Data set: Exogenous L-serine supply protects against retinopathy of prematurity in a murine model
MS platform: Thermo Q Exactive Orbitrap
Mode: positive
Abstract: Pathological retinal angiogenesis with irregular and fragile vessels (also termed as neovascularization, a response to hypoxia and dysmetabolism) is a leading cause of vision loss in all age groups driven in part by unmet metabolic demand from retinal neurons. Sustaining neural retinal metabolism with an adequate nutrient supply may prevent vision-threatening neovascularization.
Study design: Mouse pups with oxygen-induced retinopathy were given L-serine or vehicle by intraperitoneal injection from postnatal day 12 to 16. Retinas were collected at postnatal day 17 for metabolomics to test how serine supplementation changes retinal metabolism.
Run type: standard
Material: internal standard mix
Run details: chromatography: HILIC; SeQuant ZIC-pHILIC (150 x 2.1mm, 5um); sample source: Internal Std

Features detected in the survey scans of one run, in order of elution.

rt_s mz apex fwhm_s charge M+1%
525 257.9936 6.1e3 7 - -
527 80.9483 4.6e4 14 - -
527 82.9454 1.7e4 11 - -
527 93.0451 9.7e3 18 - -
527 265.0024 7.2e3 31 - -
527 156.9614 6.8e3 73 - -
527 177.0573 6.1e3 19 - -
528 96.9221 1.6e4 15 - -
528 156.9835 1.2e4 10 - -
528 112.8958 7.1e3 11 - -
529 111.0806 7.0e3 69 - -
529 78.3658 6.8e3 36 - -
531 140.9588 8.2e3 65 - -
531 151.0290 6.4e3 21 - -
531 299.2572 6.3e3 86 - -
532 224.0441 8.3e3 130 - -
532 474.8927 7.9e3 36 - -
532 355.9332 6.6e3 25 - -
533 244.0921 8.6e3 21 - -
533 118.0319 8.3e3 69 - -
536 204.0432 7.3e3 36 - -
538 145.0138 3.7e4 11 - -
538 164.0913 1.1e4 39 - -
539 200.1275 6.9e3 30 - -
540 146.9484 1.6e4 15 - -
542 331.0631 9.4e3 51 - -
542 81.0704 9.2e3 72 - -
542 252.1254 7.8e3 66 - -
542 206.1234 7.3e3 14 - -
542 212.1639 7.0e3 8 - -
542 151.0113 6.5e3 55 - -
542 136.0755 6.2e3 28 - -
543 199.9846 9.7e3 66 - -
543 144.0652 6.5e3 87 - -
543 176.0913 6.4e3 13 - -
545 144.9506 3.6e4 19 - -
545 265.0026 7.5e3 46 - -
546 105.9536 6.1e4 17 - -
546 231.0652 6.3e3 53 - -
546 135.1166 6.1e3 36 - -
547 146.1172 7.7e3 17 - -
549 137.1162 5.1e4 14 - -
549 194.8854 2.7e4 175 - -
549 284.0981 2.2e4 14 - -
549 322.0539 2.2e4 15 - -
549 90.0950 1.9e4 15 - -
549 251.0312 1.1e4 60 - -
549 98.0967 1.1e4 139 - -
549 283.0443 7.3e3 42 - -
549 400.8864 6.8e3 120 - -
549 532.4381 6.8e3 54 - -
549 158.1647 6.6e3 50 - -
549 332.9516 6.5e3 11 - -
549 447.3461 6.2e3 25 - -
550 306.0799 3.4e4 15 - -
550 257.9543 8.2e3 60 - -
550 202.1544 7.4e3 29 - -
552 230.0492 1.8e4 117 - -
552 221.8967 1.3e4 166 - -
552 218.9357 1.2e4 55 - -
552 213.0726 8.2e3 51 - -
552 204.0137 7.4e3 62 - -
552 273.0392 7.2e3 60 - -
552 162.9286 7.1e3 46 - -
553 190.0502 4.9e4 57 - -
553 235.0601 4.2e4 195 - -
553 307.0266 4.0e4 113 - -
553 192.8872 2.8e4 116 - -
553 144.1018 1.3e4 15 - -
553 95.0244 1.2e4 15 - -
553 97.0651 1.1e4 35 - -
553 203.1384 7.6e3 54 - -
553 187.1072 6.7e3 11 - -
553 150.0263 6.1e3 34 - -
554 145.0130 3.7e4 17 - -
554 255.0604 7.8e3 10 - -
554 388.3409 7.0e3 56 - -
556 113.0347 1.9e4 14 - -
556 396.9151 1.6e4 58 - -
556 116.0019 1.1e4 53 - -
556 241.0308 8.8e3 30 - -
556 275.9270 7.4e3 47 - -
556 88.4674 7.1e3 56 - -
556 391.2833 6.5e3 28 - -
557 136.0998 7.8e3 10 - -
557 473.3193 6.5e3 29 - -
557 196.8837 6.4e3 72 - -
557 258.9748 6.2e3 35 - -
558 161.0956 8.0e3 127 - -
558 176.9610 6.2e3 31 - -
560 391.9596 9.6e3 64 - -
560 285.0069 8.6e3 46 - -
560 399.3459 6.6e3 21 - -
560 204.0431 6.4e3 42 - -
561 145.0143 3.2e4 11 - -
561 151.0289 7.5e3 29 - -
561 359.0246 6.7e3 64 - -
561 382.8759 6.7e3 30 - -
561 142.1589 6.7e3 17 - -
563 164.9951 7.7e3 60 - -
